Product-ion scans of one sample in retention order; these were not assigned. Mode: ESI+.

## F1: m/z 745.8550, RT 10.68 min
157.1321 3
381.2547 2
389.2619 2
409.2785 3
419.2750 2
424.2817 2
429.2770 2
438.2945 3
446.2924 3
467.3111 3
496.3482 4
497.3261 3
525.3555 2
533.3647 2
598.9089 2
696.8257 5
697.1565 5
697.4885 4
697.8138 3
704.2309 2
704.4817 2
745.8532 100

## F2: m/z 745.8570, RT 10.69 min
108.0853 2
352.2189 3
380.2514 2
380.7489 2
389.2656 3
395.2551 3
409.7728 2
410.2738 2
447.3108 2
468.3102 3
468.8051 3
475.3112 2
505.3535 2
526.8619 2
607.4182 2
696.8282 3
697.1622 5
697.4839 2
697.8286 2
704.2255 2
737.5250 2
745.8585 100

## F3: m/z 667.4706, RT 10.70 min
117.0936 3
175.1408 4
177.1187 3
313.2039 4
331.2143 2
371.2415 4
380.2529 2
389.2570 3
409.2740 3
409.3250 3
438.2993 5
447.3005 2
467.3205 4
468.3228 3
496.3385 3
496.8298 3
505.3452 3
621.4368 4
648.1190 4
648.4543 3
648.7899 2
667.4700 100

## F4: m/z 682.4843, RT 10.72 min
373.2479 2
375.2522 1
380.2586 1
389.2654 2
402.2704 2
431.2874 2
431.7968 1
438.2953 1
447.3061 1
460.3123 1
460.8080 2
467.3233 3
489.3330 2
489.8459 1
491.3333 1
496.3449 2
516.3630 1
518.3576 1
545.3708 1
677.1611 1
679.4782 2
682.4844 100

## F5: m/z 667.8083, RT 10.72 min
115.0777 2
313.2085 3
342.2271 2
380.2566 3
389.2635 2
409.2789 2
409.7859 2
438.2987 2
447.3077 5
467.3178 2
467.8216 2
496.3474 4
505.3445 2
506.3571 2
554.3760 2
563.3935 2
583.4086 2
583.9139 2
621.4403 2
622.4454 2
648.1234 3
667.8086 100

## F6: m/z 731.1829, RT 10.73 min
253.1730 2
380.2565 2
409.2821 2
417.2753 2
424.2785 2
431.2874 2
446.3003 2
447.3112 2
475.3177 3
482.3148 2
505.3497 3
518.8478 2
533.3672 2
547.3781 2
563.3884 2
593.4038 2
627.4384 2
680.4832 2
682.1477 5
682.8180 3
683.1570 3
731.1846 100

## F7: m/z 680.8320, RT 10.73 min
117.0938 34
175.1366 36
186.1307 36
215.1498 55
233.1821 42
344.2287 35
373.2507 41
375.2490 40
380.2607 33
389.2625 59
402.2722 36
431.2891 100
433.2922 66
438.3009 38
438.8074 38
447.3103 83
460.3126 77
467.3236 33
467.8204 48
505.3520 49
621.4412 51
665.4611 33

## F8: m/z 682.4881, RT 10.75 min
313.2056 1
331.2205 1
375.2543 1
402.2719 2
409.2820 2
431.2957 1
433.2938 2
438.3000 2
438.8054 1
447.3108 2
460.3167 2
467.3211 1
489.3360 1
489.8403 1
505.3553 1
519.3511 1
549.3759 2
605.4272 1
607.4266 1
665.4631 2
679.4775 1
682.4879 100

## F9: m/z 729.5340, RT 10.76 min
157.1098 39
186.1307 42
215.1525 40
313.2052 44
321.2094 54
359.2309 51
387.2487 50
388.2580 57
389.2664 44
409.2857 84
431.2972 59
438.3070 61
446.3055 65
447.3015 65
467.3207 60
475.3239 58
482.3281 63
496.3453 46
533.3643 66
682.1532 100
682.4858 85
682.8154 71

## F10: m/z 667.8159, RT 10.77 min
313.2119 2
331.2204 1
380.2631 2
380.7623 1
389.2670 3
409.2860 1
409.7821 2
438.3074 2
438.8093 1
447.3096 2
467.3264 3
467.8275 1
496.3502 1
505.3590 3
506.3596 1
525.3746 1
525.8791 1
554.4028 1
563.3998 2
564.4003 1
621.4429 1
667.8156 100

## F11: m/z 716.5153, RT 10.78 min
108.0896 2
117.0947 3
175.1396 3
395.2746 2
424.2867 2
424.7966 2
438.3046 3
447.3126 5
448.3184 2
453.3172 2
482.3360 2
505.3556 2
511.3472 5
535.3697 2
540.3740 3
621.4504 2
667.4853 5
667.8154 7
668.1503 6
682.5025 3
713.2339 2
716.5137 100

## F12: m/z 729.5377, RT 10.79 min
350.2315 39
371.2557 49
380.2601 41
389.2650 42
405.2540 47
409.2814 38
417.2814 44
438.3018 40
446.3014 40
447.3088 37
463.3036 51
475.3232 47
504.8542 47
505.3416 40
533.3712 38
563.3995 71
621.4328 45
680.4962 42
682.1548 54
682.4875 79
682.8184 100
683.1625 43

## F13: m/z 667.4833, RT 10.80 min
117.0941 1
175.1411 2
313.2107 1
331.2245 1
351.2414 1
371.2583 1
380.2622 1
389.2696 2
409.2844 2
438.3066 2
438.8058 2
447.3105 2
467.3296 1
496.3490 1
496.8524 1
505.3542 2
525.3788 1
525.8682 1
563.4021 2
583.4250 1
621.4434 1
667.4832 100

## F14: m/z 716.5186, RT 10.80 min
117.0933 1
361.2384 1
375.2412 1
380.2590 2
395.2657 3
395.7687 1
402.2795 1
409.2896 2
424.2855 4
444.3049 1
453.3091 4
467.3272 2
477.3252 2
482.3399 2
554.8801 2
651.4480 2
667.4751 3
667.8172 5
668.1523 5
668.4862 4
668.8232 2
716.5163 100

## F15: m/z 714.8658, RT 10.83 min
117.0969 26
175.1392 22
380.2607 28
380.7700 25
438.8125 22
447.3145 32
453.3127 34
460.3268 25
467.8320 21
482.3349 23
482.8393 27
496.8511 21
511.3560 29
563.4024 26
569.9003 19
593.4092 32
667.4853 100
667.8159 77
668.1534 83
668.4834 28
680.4949 21
711.8475 21

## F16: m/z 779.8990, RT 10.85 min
99.0839 5
115.0790 5
157.1308 5
177.1204 5
352.2286 6
409.2854 5
410.2766 4
439.2064 4
447.3169 4
496.8581 6
511.3643 4
598.4244 5
633.4514 4
667.8229 5
712.4084 4
716.1840 9
716.8620 4
729.5164 4
730.8530 8
731.1990 7
731.5251 7
779.9007 100

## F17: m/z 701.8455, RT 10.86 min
117.0966 4
175.1416 6
327.2414 3
351.2467 3
389.2686 4
402.2811 3
409.2831 3
447.3091 3
460.3162 4
461.3349 3
487.3412 3
518.3636 5
525.8851 3
563.4152 3
605.4332 3
621.4484 3
661.4793 3
665.4776 3
671.4821 3
682.4904 3
692.5040 3
701.8474 100

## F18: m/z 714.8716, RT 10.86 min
117.0968 25
357.2422 23
366.2475 22
395.2724 17
395.7782 17
419.2801 23
424.2945 23
425.2895 19
431.2962 21
438.3051 18
473.3294 18
482.3354 23
511.3574 20
540.8797 18
564.4089 18
621.4543 19
667.4839 94
667.8188 100
668.1564 26
668.4875 42
711.5329 27
711.8566 18

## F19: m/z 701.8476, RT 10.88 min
117.0971 2
313.2131 3
344.2304 2
402.2817 2
409.2848 3
429.3128 2
433.2964 5
438.7949 2
447.3153 3
460.3265 3
460.8235 3
489.3478 4
491.3438 2
496.3498 2
518.3712 4
519.3704 2
563.4072 3
576.9126 2
607.4389 2
651.4566 3
665.4828 3
701.8478 100

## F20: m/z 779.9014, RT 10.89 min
99.0869 4
117.0976 5
381.2623 6
389.2691 4
402.7824 4
432.3030 5
438.3025 5
461.8100 4
467.8552 4
525.3732 4
526.3677 4
576.4099 5
667.4995 6
702.1837 4
702.2188 4
716.5400 5
730.8729 7
731.2002 7
731.5256 4
736.1807 4
778.3005 5
779.9038 100

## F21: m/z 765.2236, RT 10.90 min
197.1263 3
205.1559 3
331.2242 4
361.2334 2
373.2578 4
402.2798 3
410.2800 3
417.2840 3
419.2826 4
447.3240 2
468.3352 4
497.3584 3
511.3639 3
590.4091 3
701.8552 3
716.5277 4
716.8577 8
717.1956 6
717.5914 2
745.8731 3
753.5408 3
765.2240 100

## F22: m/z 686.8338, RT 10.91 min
99.0867 4
117.0996 4
175.1405 7
379.2519 5
389.2678 10
417.2561 4
438.3086 4
438.7898 4
447.3127 7
467.3354 6
468.3321 4
505.3581 6
525.3723 4
554.4016 5
612.4483 4
667.1051 4
667.4875 11
667.8181 11
668.1728 6
678.6098 4
679.4857 4
686.8362 100

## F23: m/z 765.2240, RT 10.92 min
314.7094 4
380.2605 3
389.2720 3
391.2485 4
424.3005 3
431.3037 5
439.3099 3
467.3235 3
467.8308 4
526.8636 4
533.3864 3
584.4075 3
605.4282 3
679.5072 3
716.1819 9
716.5215 7
716.8604 5
717.1882 3
717.5248 5
721.5161 4
763.5402 4
765.2216 100

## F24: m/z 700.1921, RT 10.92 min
186.1377 66
344.7346 62
351.7436 56
375.2509 58
379.2544 78
380.2682 83
389.2731 66
402.2788 55
402.7798 61
431.2990 64
431.8042 56
433.2975 98
438.3098 67
447.3165 97
491.3433 59
497.3709 54
505.3605 80
518.3691 100
525.3695 91
605.4438 65
679.4898 62
697.2451 85

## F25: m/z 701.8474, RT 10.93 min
115.0809 1
186.1308 1
313.2172 2
343.2342 1
373.7590 1
375.2516 2
380.2658 1
431.3025 2
433.3002 2
438.3132 2
447.3131 1
460.3213 2
460.8207 1
489.3499 1
496.3517 1
505.3568 2
518.3762 1
550.3956 1
563.4031 1
607.4263 1
665.4708 1
701.8467 100

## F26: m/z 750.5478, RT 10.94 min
159.1065 3
281.1963 4
380.2516 5
395.2716 4
402.2830 6
437.3045 3
438.3133 5
446.3004 4
490.3477 5
504.3495 4
518.3672 4
545.3861 4
563.4008 4
621.4421 4
653.4863 5
701.8449 10
702.1853 14
702.4998 9
708.0028 4
708.4908 5
737.5353 4
750.5453 100

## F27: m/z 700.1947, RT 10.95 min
351.2428 50
380.2654 57
389.2739 70
402.2809 50
409.2857 68
431.2960 52
447.3130 56
467.3362 44
467.8330 46
489.8412 44
491.3435 47
496.3639 46
505.3605 76
518.3711 60
563.4088 53
607.4312 50
621.4467 51
666.4828 48
680.5096 52
696.4963 44
696.7439 100
696.9932 67

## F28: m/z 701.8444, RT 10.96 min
117.0968 1
322.2120 1
375.2540 1
380.2628 1
389.2690 2
402.2727 1
409.2865 1
431.2953 1
431.8019 1
438.3146 1
460.3259 2
467.3281 2
489.3498 2
505.3560 1
518.3671 1
547.3864 1
549.3904 2
554.3972 2
563.4010 2
607.4301 1
679.4896 1
701.8440 100

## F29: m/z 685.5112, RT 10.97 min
233.1854 39
313.2122 37
331.2319 32
342.2377 46
351.2383 47
351.7356 46
380.2643 68
380.7656 32
389.2673 69
409.2862 69
438.3088 100
447.3100 94
467.8230 49
496.8491 35
504.3479 32
505.3585 54
563.4056 53
583.9258 33
621.4484 79
622.4465 30
679.4860 87
682.4848 35

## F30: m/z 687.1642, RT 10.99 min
117.0961 2
157.1274 2
313.2087 1
380.2617 2
389.2689 2
409.2845 2
409.7886 2
429.2962 1
438.3087 3
438.8047 2
447.3083 4
467.3286 2
467.8247 2
496.3490 3
496.8486 2
505.3546 3
525.3705 2
563.4017 1
621.4406 2
679.4881 2
685.4707 5
687.1639 100

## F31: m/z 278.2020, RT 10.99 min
91.0577 25
103.0576 16
105.0733 54
106.0797 14
115.0572 17
117.0736 62
149.0294 17
153.0794 17
155.0962 26
178.0863 37
179.0924 32
180.0972 15
191.0941 100
192.1000 26
193.1078 19
203.0952 20
204.1021 33
205.1096 45
207.1240 13
218.1193 81
233.1418 76
278.2029 21

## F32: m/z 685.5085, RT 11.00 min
115.0786 47
117.0947 35
233.1840 30
313.2120 98
351.2391 32
380.2599 55
389.2662 79
409.2835 56
438.3047 100
438.8048 73
447.3118 68
467.3266 53
495.3398 33
496.3490 35
496.8464 45
505.3521 62
506.3615 33
525.3739 78
563.3972 51
621.4450 39
679.4892 84
680.4871 33

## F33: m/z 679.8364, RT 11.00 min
117.0940 28
175.1399 31
186.1320 42
215.1497 28
371.2568 31
380.2616 49
389.2668 66
409.2861 64
409.7825 31
410.2838 33
438.3101 77
438.8057 55
447.3122 68
466.8260 29
467.3245 100
467.8304 39
496.3488 97
496.8509 34
525.3667 60
545.3781 29
583.4121 44
621.4439 37

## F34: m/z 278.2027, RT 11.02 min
91.0585 27
105.0747 53
117.0741 61
118.0761 15
129.0745 38
141.0751 21
149.0318 13
155.0930 27
178.0838 43
179.0916 35
191.0943 100
192.1039 14
193.1083 36
201.0590 15
203.0934 37
204.1004 44
205.1081 47
206.1108 15
218.1173 80
233.1415 54
234.1456 21
278.2004 32

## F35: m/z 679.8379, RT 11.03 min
117.0966 29
175.1405 28
313.2094 30
351.2440 29
380.2621 48
381.2664 26
389.2645 59
408.2769 29
409.2842 100
409.7892 28
438.3041 81
438.8069 35
447.3141 52
467.3280 63
496.3473 56
496.8456 32
505.3564 28
525.3774 48
525.8802 37
545.3888 43
583.4186 32
621.4466 38

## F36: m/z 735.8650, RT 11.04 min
99.0826 2
172.1117 3
175.1380 3
205.1497 2
322.2244 3
389.2662 3
408.2664 3
419.2792 4
425.2785 3
447.3052 3
453.3094 3
511.3540 2
569.4137 4
569.9120 2
621.4385 3
686.8323 9
687.1578 13
687.4977 9
687.8547 3
688.1730 2
733.7380 3
735.8649 100

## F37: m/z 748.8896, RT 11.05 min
191.1401 46
233.1855 46
347.2174 54
388.2609 49
389.2624 49
417.2878 47
446.3053 67
467.8317 49
477.3194 48
489.3463 49
504.3521 44
511.3494 53
521.3472 47
525.8726 45
533.3663 61
563.4014 60
564.4032 48
620.9562 57
701.5050 100
701.8353 70
702.1769 88
702.5062 47

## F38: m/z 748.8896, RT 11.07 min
115.0810 86
117.0966 58
133.0872 68
379.2533 59
380.2585 81
388.2599 88
438.3111 73
438.8146 79
464.3042 67
475.3314 99
496.8479 73
525.8736 100
562.3990 73
563.4183 73
583.4285 83
620.9468 75
628.4534 60
679.4982 68
686.8227 66
701.8362 92
737.5266 69
745.8663 60

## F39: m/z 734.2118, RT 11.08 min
117.0968 19
175.1389 14
395.2680 13
402.7782 19
429.2940 14
438.3035 16
447.3094 20
452.2985 16
453.3133 25
453.8190 15
467.3275 17
467.8435 13
511.3596 18
525.3735 14
540.3781 21
598.4236 13
599.4235 20
686.8343 85
687.1656 100
687.4985 42
687.8334 51
688.1802 16

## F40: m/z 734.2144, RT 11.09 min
158.9704 36
186.1284 21
313.2183 22
351.2346 25
389.2750 19
395.2691 30
409.2821 24
409.7921 18
467.3309 21
477.3221 23
495.3317 17
496.3594 24
511.3638 40
535.3748 17
540.3782 19
641.9725 17
679.5002 24
686.8292 88
687.1639 100
687.4991 95
687.8356 34
731.4822 17

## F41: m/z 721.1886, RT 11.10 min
87.0516 3
97.0739 3
224.8158 3
233.1832 3
243.8286 3
344.2245 3
371.2522 3
373.2515 3
402.7758 3
431.2964 3
433.2950 4
549.3983 3
563.4050 3
576.4048 4
604.3538 3
641.4653 4
699.8417 3
701.5132 5
701.8199 3
702.1656 4
718.7282 3
721.1897 100

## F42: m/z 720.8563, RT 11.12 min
115.0784 4
117.0973 4
255.1647 4
373.2544 3
389.2618 3
422.7928 3
433.2964 3
438.3107 4
438.8045 4
447.3139 7
454.9996 3
467.3271 4
489.3559 8
496.3457 5
503.3247 3
525.3716 4
547.3957 4
547.8938 3
549.3851 4
563.3917 3
716.5160 3
720.8536 100

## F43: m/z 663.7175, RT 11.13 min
89.0663 38
99.0879 37
163.0017 26
257.0916 26
328.2513 26
357.2358 28
378.2626 46
388.2512 48
405.2610 41
429.2939 28
431.9680 35
440.2787 26
447.7897 34
454.3171 57
460.9771 30
461.3058 31
489.3409 32
504.3581 34
525.3824 29
525.8838 33
661.4954 54
663.7197 100

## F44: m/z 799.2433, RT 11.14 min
148.9949 8
151.0965 8
158.9615 8
239.1634 14
307.2505 8
345.2263 11
351.2305 13
410.7609 8
431.8019 9
461.3058 8
467.8188 8
477.3046 8
491.3086 9
547.3782 8
563.3956 9
656.9366 8
687.1724 18
696.9986 8
750.1954 13
750.5443 10
751.2015 13
799.2411 100

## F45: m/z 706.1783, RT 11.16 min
175.1402 4
273.2025 6
313.2031 3
371.2593 3
389.2628 3
409.2835 4
438.3040 3
447.3130 3
467.3227 3
468.3283 5
497.3421 3
525.8829 3
553.8786 3
663.7010 3
668.6727 3
679.4869 3
680.9438 3
686.8317 9
687.1649 5
687.4869 6
702.8154 4
706.1779 100

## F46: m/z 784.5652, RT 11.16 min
97.0347 5
117.0937 7
158.1039 5
219.1672 6
253.1733 5
342.2350 5
409.7785 5
439.3044 6
526.3719 5
533.8786 6
585.9244 6
706.5284 8
720.5130 5
720.8492 5
721.8530 5
735.8631 10
736.2144 9
736.2586 7
736.5386 5
759.5560 5
777.0901 6
784.5658 100

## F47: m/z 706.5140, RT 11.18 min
117.0991 3
177.1297 3
331.2213 3
380.2643 3
380.7679 5
389.2665 4
400.7804 3
409.2781 6
409.7906 3
438.3085 3
438.8125 3
447.3156 3
467.3348 7
496.3467 4
496.8472 3
505.3511 4
525.3670 3
554.8974 3
621.4439 3
686.8302 3
687.1616 4
706.5139 100

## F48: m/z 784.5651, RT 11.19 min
175.1562 4
233.1878 4
388.2607 7
405.2718 5
410.2676 5
415.9873 5
447.3094 4
468.3152 5
496.3496 4
518.8551 4
526.3625 14
565.3773 4
579.3840 4
583.9078 4
706.5273 6
706.9910 5
721.5144 4
727.7620 4
735.8608 5
737.5320 8
750.1998 4
784.5664 100

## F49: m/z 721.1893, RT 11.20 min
117.0965 2
313.2121 1
373.2471 2
373.2695 1
380.2622 1
389.2657 1
402.2744 1
409.2858 1
409.7820 2
431.2948 2
438.3104 2
438.8095 1
447.3165 2
460.3222 2
489.3336 1
489.8440 1
496.3507 2
518.3608 2
525.3793 1
605.4260 1
679.4869 1
721.1891 100

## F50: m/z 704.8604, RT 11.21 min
99.0820 42
117.0948 59
186.1393 42
313.2097 51
342.2398 34
342.7346 60
380.7589 42
389.2665 81
409.2833 100
438.3051 85
447.3138 50
467.3304 58
467.8379 35
496.3510 49
505.3595 45
525.3703 67
554.3887 36
554.4268 42
563.4031 55
564.4042 44
612.4258 42
621.4429 55

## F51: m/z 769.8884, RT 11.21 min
158.9792 7
281.7010 4
310.2297 4
373.2434 6
388.2606 5
389.2675 7
417.7891 5
446.3136 5
446.7987 8
482.3414 7
525.3706 4
534.3626 5
562.9054 7
706.1816 11
706.5096 9
720.8527 12
721.1902 12
721.5226 13
721.8489 10
733.2687 5
733.5271 5
769.8903 100

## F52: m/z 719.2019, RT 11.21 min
115.0835 50
244.1759 53
344.2274 47
351.2381 72
375.2591 51
380.2632 57
402.2751 100
409.2863 65
429.8017 47
431.8002 62
438.3103 83
460.3247 69
467.3239 57
467.8282 48
489.3421 48
496.3454 58
505.3531 66
547.3745 58
547.8981 48
603.4401 51
607.4285 59
679.4948 48

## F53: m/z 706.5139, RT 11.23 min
117.0920 2
175.1395 2
380.2644 2
380.7605 1
409.2880 2
409.7885 2
438.3033 3
438.8138 1
447.3151 2
448.3222 1
467.3283 2
496.3480 2
496.8569 2
505.3617 3
524.8588 1
525.3742 2
554.3931 1
563.3976 2
621.4470 1
679.4890 1
687.1572 1
706.5145 100

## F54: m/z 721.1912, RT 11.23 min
117.0950 2
186.1314 3
273.2021 2
364.2475 1
375.2502 2
389.2666 2
402.2765 2
409.2809 2
431.7960 2
438.3058 1
447.3073 2
460.3144 2
460.8247 2
468.3349 1
489.8517 1
496.3552 1
505.3694 2
547.8791 1
554.3993 1
605.4260 2
607.4273 2
721.1909 100

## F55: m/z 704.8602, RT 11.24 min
117.0936 54
186.1331 74
313.2138 39
351.2423 48
371.2609 38
380.2608 49
389.2708 77
409.2815 93
409.7878 57
438.3075 67
438.8065 57
447.3123 77
467.3281 100
467.8317 51
496.3499 68
505.3518 67
525.3690 57
554.8870 47
563.4008 44
583.4308 41
621.4458 51
679.4980 75

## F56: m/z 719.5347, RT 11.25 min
179.1263 51
344.7271 47
351.2282 54
371.2579 50
375.2551 45
389.2703 52
402.7780 42
409.2857 40
430.2985 49
438.3072 52
447.3128 60
460.3236 100
489.8403 43
491.3441 58
496.3515 44
518.3620 56
525.3699 42
607.4266 43
665.4667 58
679.4917 42
699.9828 58
716.1245 52

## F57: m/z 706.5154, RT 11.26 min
175.1397 1
273.1991 1
351.2399 2
380.2658 1
380.7658 1
389.2706 2
409.2873 2
409.7858 2
438.3076 2
438.8055 1
439.3125 1
447.3093 4
467.3271 2
467.8315 2
496.3499 4
496.8531 2
505.3539 2
554.3892 1
621.4467 1
641.4702 1
679.4907 1
706.5149 100

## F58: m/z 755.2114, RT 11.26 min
106.0699 6
226.9663 6
238.8317 6
366.2512 6
380.2723 6
389.2734 9
419.2744 9
424.7938 7
453.3189 7
467.3321 7
482.3480 8
487.3513 6
560.8863 8
698.1912 6
706.1723 24
706.5151 24
706.8496 14
707.1807 12
707.5336 10
711.7392 10
735.8629 8
755.2131 100

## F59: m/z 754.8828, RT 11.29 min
175.1380 7
313.2143 5
343.2370 6
409.2833 6
431.3030 6
453.3227 6
453.8238 8
496.3740 6
511.3594 7
569.3888 8
598.5572 6
641.5391 5
651.4510 6
706.1757 18
706.5200 38
706.8407 23
707.1795 14
707.5087 8
708.1976 9
722.8799 6
742.7323 6
754.8805 100

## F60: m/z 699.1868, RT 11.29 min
117.0960 75
186.1306 58
351.2452 57
380.2639 78
389.2641 66
409.2867 100
409.7880 91
429.2957 43
438.3089 98
438.8107 69
439.3160 46
447.3138 51
458.3192 44
467.3282 39
467.8326 48
496.3509 89
524.3610 40
525.3776 46
554.3959 47
563.3978 47
583.9161 46
621.4550 50

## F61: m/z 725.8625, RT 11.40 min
102.1051 5
117.0996 5
186.1319 6
273.2019 6
295.1761 5
322.7219 5
331.2306 7
380.2626 12
381.2818 5
438.8027 10
505.3579 16
582.9176 6
590.8062 6
620.4321 6
621.4529 5
641.4393 5
706.1760 20
706.5113 25
706.8578 9
707.2001 10
720.5684 6
725.8617 100

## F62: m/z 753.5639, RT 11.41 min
157.1281 33
175.1452 33
389.2654 30
409.3010 28
424.2834 29
431.3021 28
438.3078 40
460.3231 28
481.3409 30
482.3450 30
496.3540 34
511.3698 45
518.3671 42
570.4070 27
706.1840 90
706.5129 100
706.8507 51
707.1768 28
707.5246 37
709.4985 32
715.0108 34
744.5495 27

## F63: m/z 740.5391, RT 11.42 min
117.0959 2
175.1432 2
273.1916 3
371.2590 3
375.2530 4
389.2637 2
402.2742 3
404.9801 2
410.2878 3
431.2924 3
431.8687 2
438.3150 2
460.3191 3
467.8340 3
489.8386 3
518.3588 5
549.3900 2
605.4274 3
612.2186 2
665.4744 3
737.5283 2
740.5373 100

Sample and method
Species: Mus musculus
Acquired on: maXis
Study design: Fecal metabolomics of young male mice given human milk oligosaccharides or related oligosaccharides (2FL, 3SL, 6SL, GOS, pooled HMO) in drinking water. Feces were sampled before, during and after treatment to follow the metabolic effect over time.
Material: feces
Method: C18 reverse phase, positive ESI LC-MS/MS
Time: day of treatment: d3
Treatment: HMO in drinking water
Treatment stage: Treatment
Keywords: Metabolomics
